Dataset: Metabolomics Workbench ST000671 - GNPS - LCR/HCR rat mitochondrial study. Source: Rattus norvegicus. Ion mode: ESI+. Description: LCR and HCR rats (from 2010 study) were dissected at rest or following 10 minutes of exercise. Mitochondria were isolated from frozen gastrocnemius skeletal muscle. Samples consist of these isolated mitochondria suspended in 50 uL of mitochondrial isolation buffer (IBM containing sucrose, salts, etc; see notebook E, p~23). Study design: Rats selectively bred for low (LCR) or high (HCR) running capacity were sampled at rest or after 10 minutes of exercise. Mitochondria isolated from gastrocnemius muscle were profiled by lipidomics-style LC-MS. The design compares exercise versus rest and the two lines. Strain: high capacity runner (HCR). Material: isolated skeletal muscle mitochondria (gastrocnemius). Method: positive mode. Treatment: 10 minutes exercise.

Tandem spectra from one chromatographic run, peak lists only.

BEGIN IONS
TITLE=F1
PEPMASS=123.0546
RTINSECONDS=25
53.0416 7
78.0355 17
80.0513 40
96.0458 3
106.0284 3
123.0561 100
END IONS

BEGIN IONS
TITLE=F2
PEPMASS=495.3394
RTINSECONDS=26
89.0605 17
133.0856 23
147.0803 5
177.1108 15
221.1377 9
239.1492 7
283.1745 10
300.2044 5
315.2169 5
327.1998 11
371.2273 8
415.2530 8
459.2793 8
476.3018 5
478.3156 25
486.8274 76
487.3272 4
495.3380 100
END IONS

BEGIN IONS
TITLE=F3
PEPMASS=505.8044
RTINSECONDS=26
89.0599 7
133.0870 9
177.1108 6
218.1019 3
240.1167 3
262.1317 3
277.1068 7
321.1325 12
365.1570 12
397.2456 3
409.1854 11
441.2294 2
453.2057 14
488.2833 4
497.2374 18
497.2914 44
497.7913 5
505.8036 100
END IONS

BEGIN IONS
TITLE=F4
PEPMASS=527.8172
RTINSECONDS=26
89.0606 5
133.0855 11
177.1109 7
221.1383 3
240.1169 5
262.1278 4
277.1019 4
309.1917 4
321.1316 10
365.1568 12
397.2473 3
409.1823 10
453.2094 13
497.2373 18
511.2340 5
519.3041 34
519.8068 5
527.8177 100
END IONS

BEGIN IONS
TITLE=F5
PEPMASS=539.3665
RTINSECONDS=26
89.0607 9
133.0858 19
177.1109 12
199.1258 4
221.1375 9
283.1759 5
300.1978 3
327.1993 6
371.2293 6
415.2507 4
441.1949 6
459.2773 5
503.3098 5
520.3336 5
522.3339 7
530.8527 43
531.3518 4
539.3661 100
END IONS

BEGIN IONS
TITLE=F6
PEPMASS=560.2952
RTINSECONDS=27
117.0196 3
121.0670 1
133.0865 1
161.0445 2
205.0698 1
209.1176 1
233.1914 2
249.0982 2
277.2191 4
293.1292 1
321.2459 1
431.1911 8
471.3254 2
488.2555 1
543.3147 2
543.3359 1
558.5333 1
560.2989 100
END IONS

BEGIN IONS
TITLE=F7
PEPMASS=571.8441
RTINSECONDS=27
89.0627 4
133.0872 6
175.0966 3
177.1119 5
218.1010 3
240.1145 4
306.1529 4
321.1322 6
353.2239 3
365.1541 7
409.1889 6
453.2139 4
497.2368 10
511.2201 4
541.2671 11
555.2549 4
563.3297 28
571.8442 100
END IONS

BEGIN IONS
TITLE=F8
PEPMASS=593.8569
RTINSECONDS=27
89.0612 3
133.0858 6
147.0776 3
175.0957 3
177.1127 4
259.2091 3
321.1285 3
365.1622 5
397.2414 3
409.1786 4
453.2147 4
497.2426 7
511.2290 3
541.2661 10
585.2858 11
585.3409 22
585.8515 2
593.8568 100
END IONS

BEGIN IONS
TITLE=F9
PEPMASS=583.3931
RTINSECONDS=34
89.0612 6
133.0864 10
165.0907 2
177.1117 8
221.1396 4
233.1894 3
277.2152 5
371.2240 2
415.2545 3
459.2802 3
503.3079 2
518.8159 4
520.3328 2
547.3321 2
566.3688 2
574.8777 33
575.3758 3
583.3921 100
END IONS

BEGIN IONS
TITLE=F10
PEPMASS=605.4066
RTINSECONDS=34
89.0611 4
133.0867 8
147.0817 2
177.1129 5
221.1398 3
233.1907 2
259.2036 2
277.2158 4
415.2595 1
459.2813 2
503.3054 2
520.3337 2
540.8276 2
588.3727 2
591.3638 2
596.8909 22
597.3960 2
605.4041 100
END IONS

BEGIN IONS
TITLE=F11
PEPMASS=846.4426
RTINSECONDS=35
119.0863 12
281.1388 6
415.2121 100
432.2382 38
846.4389 32
END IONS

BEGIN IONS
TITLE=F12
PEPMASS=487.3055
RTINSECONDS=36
57.0737 4
89.0618 4
103.0444 4
121.0663 4
133.0876 4
147.0853 2
177.1111 5
233.1940 6
235.1183 3
259.2041 2
277.2201 6
283.1662 3
293.1302 2
321.2444 3
345.7367 2
422.7337 7
478.7979 14
487.3085 100
END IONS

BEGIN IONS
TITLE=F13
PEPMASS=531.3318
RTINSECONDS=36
89.0608 4
103.0399 3
121.0682 3
131.0747 2
133.0894 4
147.0746 3
161.0461 2
163.1004 2
177.1127 4
191.0939 2
233.1896 5
277.2164 7
283.1733 2
323.1814 3
466.7596 10
513.8118 4
522.8217 15
531.3360 100
END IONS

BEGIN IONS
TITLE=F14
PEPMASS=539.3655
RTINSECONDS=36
57.0739 3
89.0620 9
121.0664 5
133.0868 16
147.0807 3
165.0904 4
175.0973 3
177.1129 10
221.1390 5
233.1909 7
277.2166 9
459.2850 3
474.7913 11
520.3330 3
522.3442 3
530.8539 51
531.3538 6
539.3671 100
END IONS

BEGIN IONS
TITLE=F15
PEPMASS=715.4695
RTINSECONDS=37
89.0611 2
133.0864 6
177.1114 5
221.1381 3
353.2164 1
459.2810 1
476.3141 1
503.3091 2
547.3282 1
564.3514 1
591.3478 2
608.3793 1
652.4119 2
679.4125 2
696.4439 1
706.9560 12
707.4622 3
715.4705 100
END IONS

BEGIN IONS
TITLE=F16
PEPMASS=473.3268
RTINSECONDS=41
57.0730 10
89.0608 13
121.0652 12
133.0868 20
147.0811 5
165.0921 9
177.1122 14
209.1173 4
221.1380 8
233.1905 11
277.2162 16
400.2390 5
408.7511 32
456.3005 6
459.2833 4
464.8144 74
465.3165 4
473.3277 100
END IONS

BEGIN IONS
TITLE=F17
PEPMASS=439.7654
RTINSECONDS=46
57.0718 6
431.2504 73
439.7652 100
END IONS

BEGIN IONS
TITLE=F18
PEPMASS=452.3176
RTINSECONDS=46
57.0726 29
89.0610 25
121.0657 25
133.0852 37
147.0801 9
165.0905 15
177.1123 21
209.1180 9
221.1393 9
233.1912 14
234.1941 9
277.2152 19
278.2201 12
387.2404 41
387.7413 16
443.3032 100
443.8036 47
452.3169 74
END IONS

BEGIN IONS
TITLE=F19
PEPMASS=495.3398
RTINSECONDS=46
57.0728 7
89.0608 11
121.0656 9
133.0865 17
147.0804 4
165.0913 6
177.1127 11
209.1183 3
221.1399 6
233.1900 9
265.1638 3
277.2166 12
309.1922 3
422.2518 4
430.7650 26
486.8273 65
487.3260 5
495.3403 100
END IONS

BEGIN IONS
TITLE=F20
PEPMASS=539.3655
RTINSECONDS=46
57.0731 3
87.0458 2
89.0603 9
121.0657 4
133.0867 11
147.0802 3
165.0919 3
177.1127 8
221.1396 4
233.1905 7
243.1543 2
277.2171 11
309.1902 2
321.2433 2
474.7903 12
530.8534 46
531.3580 4
539.3674 100
END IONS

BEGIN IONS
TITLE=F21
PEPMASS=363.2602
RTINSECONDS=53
57.0745 15
87.0424 13
89.0622 57
91.0559 19
117.0725 44
133.0840 53
163.1102 34
177.1101 40
233.1822 41
265.1640 33
277.2177 11
346.0181 100
363.2636 96
END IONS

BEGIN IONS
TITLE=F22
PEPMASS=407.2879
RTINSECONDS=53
57.0729 24
89.0608 15
121.0642 25
133.0865 18
147.0812 6
165.0901 13
177.1122 12
209.1165 8
221.1388 6
233.1904 14
265.1642 5
277.2178 19
321.2424 5
334.1994 5
342.7141 19
371.2270 5
398.7752 80
407.2884 100
END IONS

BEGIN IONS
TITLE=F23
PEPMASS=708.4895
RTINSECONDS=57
89.0616 7
133.0871 19
147.0813 4
165.0919 5
175.0975 5
177.1133 14
221.1397 5
233.1912 17
259.2069 4
265.1664 4
277.2174 33
309.1925 4
321.2439 11
579.3391 13
647.4373 5
691.4625 78
706.2303 4
708.4885 100
END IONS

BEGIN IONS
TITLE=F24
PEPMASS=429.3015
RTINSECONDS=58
57.0730 21
89.0614 15
113.1347 4
121.0645 23
133.0855 22
147.0799 6
165.0917 14
175.0949 4
177.1121 12
209.1187 8
221.1396 7
233.1898 13
277.2169 21
356.2121 9
364.7254 34
415.2547 5
420.7883 87
429.3029 100
END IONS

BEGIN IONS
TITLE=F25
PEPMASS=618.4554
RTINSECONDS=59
73.0320 31
87.0496 21
121.0708 12
133.0681 58
133.0819 32
161.0831 19
175.1114 23
177.1114 30
233.1882 52
257.1903 20
277.2127 100
335.2117 62
491.2803 33
573.3693 18
601.3797 46
601.3974 40
603.3885 65
603.4249 9
END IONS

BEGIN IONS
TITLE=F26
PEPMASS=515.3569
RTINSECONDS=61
57.0706 1
89.0611 2
121.0672 3
133.0872 11
147.0809 2
165.0873 5
177.1104 3
177.1238 1
209.1151 3
221.1370 2
233.1919 5
259.1948 3
265.1698 1
277.2201 14
321.2401 8
359.2096 2
403.2311 21
515.3578 100
END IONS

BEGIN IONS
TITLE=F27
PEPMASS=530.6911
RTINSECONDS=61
175.0948 10
177.1169 27
231.1777 23
257.1911 4
275.2057 34
403.2447 31
513.3331 100
515.3630 35
END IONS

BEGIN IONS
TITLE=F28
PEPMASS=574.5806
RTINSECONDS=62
59.0616 13
73.0300 28
89.0624 6
121.0622 14
133.0742 8
163.1070 8
209.1168 19
231.1735 35
275.1963 27
277.2148 43
277.2336 33
335.2284 12
417.2019 7
417.2178 20
557.3652 100
557.3953 8
559.3714 39
559.3973 23
END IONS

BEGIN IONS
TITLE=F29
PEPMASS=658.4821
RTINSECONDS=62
100.1150 7
177.1092 1
559.3929 3
598.3270 25
598.3412 3
658.4882 100
END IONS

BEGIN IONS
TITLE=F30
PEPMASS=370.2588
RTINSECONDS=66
57.0758 9
121.0644 8
165.0903 10
223.0975 59
241.1094 33
335.2203 100
370.2621 62
END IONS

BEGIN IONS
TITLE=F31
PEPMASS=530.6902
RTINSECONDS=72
59.0630 100
60.0632 8
60.0834 17
73.0329 26
87.0419 32
133.0850 31
135.0928 25
165.0865 14
219.1250 16
223.1010 40
233.1865 41
277.2173 54
335.2212 20
373.1902 28
471.3501 16
515.3734 74
END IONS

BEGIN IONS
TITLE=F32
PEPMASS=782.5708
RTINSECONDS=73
271.1531 25
383.2794 54
400.3050 100
END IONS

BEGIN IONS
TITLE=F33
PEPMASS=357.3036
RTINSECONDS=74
57.0717 6
89.0600 5
121.0642 23
122.0679 17
133.0855 6
165.0898 18
166.0942 18
227.1275 65
228.1303 100
340.2567 21
END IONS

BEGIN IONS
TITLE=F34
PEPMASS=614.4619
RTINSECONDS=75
83.0856 1
100.1131 8
133.0921 1
165.0905 1
515.3619 5
554.3109 11
614.4603 100
END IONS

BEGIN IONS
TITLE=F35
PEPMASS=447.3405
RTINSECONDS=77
133.0856 5
134.0892 5
147.0836 5
165.0877 4
167.0919 7
279.2223 5
280.2205 8
316.1847 14
317.1849 40
318.1853 36
429.3108 9
430.3087 100
447.3410 96
END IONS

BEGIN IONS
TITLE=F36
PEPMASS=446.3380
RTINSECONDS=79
121.0617 6
122.0695 4
133.0838 6
165.0896 4
315.1763 7
316.1832 26
317.1839 37
428.3061 3
429.3112 83
446.3371 100
END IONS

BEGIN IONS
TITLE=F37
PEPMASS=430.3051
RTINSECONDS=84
57.0734 3
73.0302 2
121.0625 5
122.0656 2
133.0833 3
165.0913 4
166.0932 4
210.1213 2
271.1524 6
272.1577 13
273.1597 19
300.1495 4
301.1528 8
385.2873 3
413.2756 5
421.2939 4
421.7896 2
430.3057 100
END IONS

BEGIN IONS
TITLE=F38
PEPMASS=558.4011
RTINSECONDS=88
83.0856 1
88.1136 3
89.0629 2
121.0640 1
133.0841 4
177.1104 3
221.1384 1
259.2042 3
303.2295 3
347.2570 2
359.2111 2
372.2372 2
373.2337 4
403.2379 4
450.2804 3
458.7868 6
541.3719 16
558.4030 100
END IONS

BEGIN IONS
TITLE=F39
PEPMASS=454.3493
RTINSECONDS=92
88.0761 15
88.1133 48
100.1056 4
257.2448 4
313.2633 4
313.2833 4
454.3541 100
END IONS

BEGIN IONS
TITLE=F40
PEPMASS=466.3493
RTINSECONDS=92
100.1129 69
466.3529 100
END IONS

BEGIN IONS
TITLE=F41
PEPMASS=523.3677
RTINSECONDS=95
57.0727 2
89.0607 1
121.0643 6
133.0863 7
165.0883 3
184.0695 1
203.1499 2
359.2919 1
430.7555 16
458.7961 18
486.8138 3
514.8559 4
514.8702 2
523.3664 100
END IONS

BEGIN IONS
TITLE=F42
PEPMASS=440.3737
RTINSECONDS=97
87.0428 8
88.0768 11
88.1133 100
310.9938 31
311.1856 16
328.2903 16
328.3082 16
367.0656 62
423.1231 60
423.3100 48
423.3307 6
END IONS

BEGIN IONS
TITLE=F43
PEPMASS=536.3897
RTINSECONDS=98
89.0605 2
133.0905 10
177.1067 5
243.1597 6
281.0482 8
428.2625 9
436.7764 26
437.2695 2
519.3026 4
519.3395 2
519.3611 17
536.3876 100
END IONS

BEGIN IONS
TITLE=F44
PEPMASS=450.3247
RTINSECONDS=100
57.0734 11
85.1059 10
121.0646 23
133.0889 12
163.1089 14
177.1121 24
275.2329 18
337.1710 26
338.1617 26
364.7251 27
385.7701 35
433.1390 7
433.1620 88
441.8105 100
442.3118 30
END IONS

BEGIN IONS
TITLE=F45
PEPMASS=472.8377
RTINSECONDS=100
89.0590 4
121.0638 11
133.0858 10
165.0906 9
209.1151 9
261.2219 4
305.2480 9
315.1791 78
343.2084 7
371.2419 8
399.2769 12
427.3042 6
455.3356 100
END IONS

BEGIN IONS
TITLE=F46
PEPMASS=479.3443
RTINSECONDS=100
57.0714 4
89.0596 5
121.0619 7
133.0839 7
165.0925 2
177.1093 2
177.1290 2
221.1508 2
253.1342 2
386.7335 8
387.2394 2
414.7713 17
442.7957 13
442.8152 3
459.2875 3
462.1777 2
470.8287 29
479.3423 100
END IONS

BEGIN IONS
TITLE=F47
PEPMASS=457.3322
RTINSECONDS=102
57.0722 3
87.0469 1
89.0553 1
101.0595 11
113.1301 2
121.0618 2
133.0833 3
147.0788 2
177.1124 1
191.1099 2
221.1504 9
328.1806 2
364.7200 6
392.7628 7
420.7854 7
448.8190 8
448.8531 1
457.3338 100
END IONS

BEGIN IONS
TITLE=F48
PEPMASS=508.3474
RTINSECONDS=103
57.0721 2
89.0620 5
121.0742 2
133.0852 4
165.0328 3
165.0954 4
228.9987 10
265.1796 3
367.2825 8
415.7265 7
415.7438 2
435.1577 7
491.2578 6
491.2928 15
508.3492 100
END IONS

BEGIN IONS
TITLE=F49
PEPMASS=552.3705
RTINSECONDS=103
89.0586 1
133.0900 4
162.0833 3
207.1168 2
221.1491 3
277.1731 4
279.1341 9
333.2705 5
459.7764 15
487.7964 19
515.8190 8
534.8464 8
543.8520 4
543.8710 11
552.3675 100
END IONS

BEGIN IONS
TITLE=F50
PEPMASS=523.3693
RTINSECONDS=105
57.0765 1
89.0638 1
121.0635 2
133.0845 2
165.0941 2
177.1101 2
177.1216 1
184.0729 2
277.2074 1
289.2377 2
309.1926 2
430.7698 6
458.7947 9
478.3105 1
486.8120 5
486.8304 11
514.8622 14
523.3691 100
END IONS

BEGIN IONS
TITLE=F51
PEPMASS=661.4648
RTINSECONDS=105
89.0624 4
133.0896 6
177.1123 6
177.1215 1
221.1476 4
309.1888 2
415.2620 3
476.2122 2
503.3104 5
601.1491 3
608.3808 4
630.9556 3
635.3684 2
644.4367 5
645.4550 2
652.4096 5
652.9582 14
661.4648 100
END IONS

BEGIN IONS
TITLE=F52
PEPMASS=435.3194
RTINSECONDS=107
57.0713 10
89.0624 6
117.0158 5
147.0786 11
159.0181 12
173.1006 8
183.0420 17
209.1170 9
229.0003 16
229.0141 13
333.2826 7
342.7152 17
370.7458 9
379.1051 12
398.7774 18
426.7932 9
426.8084 14
435.3175 100
END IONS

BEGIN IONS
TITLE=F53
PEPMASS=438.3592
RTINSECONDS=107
100.1133 23
151.0766 31
197.0800 69
309.1970 9
309.2108 25
403.3105 7
438.3639 100
END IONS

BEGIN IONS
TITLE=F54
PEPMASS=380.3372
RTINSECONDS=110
89.0638 11
133.0866 22
151.1054 18
177.1068 4
195.1223 100
251.0473 16
320.1935 21
363.2377 9
363.3090 68
363.3291 9
END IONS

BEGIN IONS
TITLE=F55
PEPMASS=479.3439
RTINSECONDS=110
57.0724 7
89.0605 6
121.0648 5
133.0925 3
177.1262 4
221.1386 3
221.1571 3
233.1929 4
265.1612 3
333.2841 6
386.7362 20
386.7645 3
414.7704 11
415.2634 4
442.7996 22
470.8340 32
471.3437 3
479.3454 100
END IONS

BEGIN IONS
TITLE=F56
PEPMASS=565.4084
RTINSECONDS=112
83.0832 3
89.0609 10
133.0871 27
177.1109 11
199.1248 4
221.1298 5
331.1458 6
458.7905 57
459.2896 15
548.2773 11
565.4146 100
END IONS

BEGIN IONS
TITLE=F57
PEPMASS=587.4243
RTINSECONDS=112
89.0600 5
133.0852 2
133.0947 3
146.0942 2
161.0903 2
221.1361 4
235.1418 3
265.1682 4
287.2302 3
334.1744 3
376.2989 4
458.2814 4
472.2920 11
480.8022 19
481.3079 3
482.3660 4
570.4245 11
587.4260 100
END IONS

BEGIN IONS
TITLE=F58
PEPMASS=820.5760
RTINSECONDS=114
113.0944 5
265.1613 1
277.2238 1
691.4324 3
691.4644 13
803.4783 2
803.5563 2
813.5395 2
820.5763 100
END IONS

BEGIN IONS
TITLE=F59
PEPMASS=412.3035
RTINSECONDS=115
57.0359 1
101.0614 30
233.1959 4
277.2140 9
283.1522 17
283.1705 3
377.2687 8
395.2741 3
395.2915 7
412.3057 100
END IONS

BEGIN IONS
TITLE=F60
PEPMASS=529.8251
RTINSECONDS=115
59.0594 5
89.0610 16
275.2384 16
328.2052 6
329.2092 16
359.2051 19
401.2510 16
492.3457 21
513.3792 100
529.8232 34
END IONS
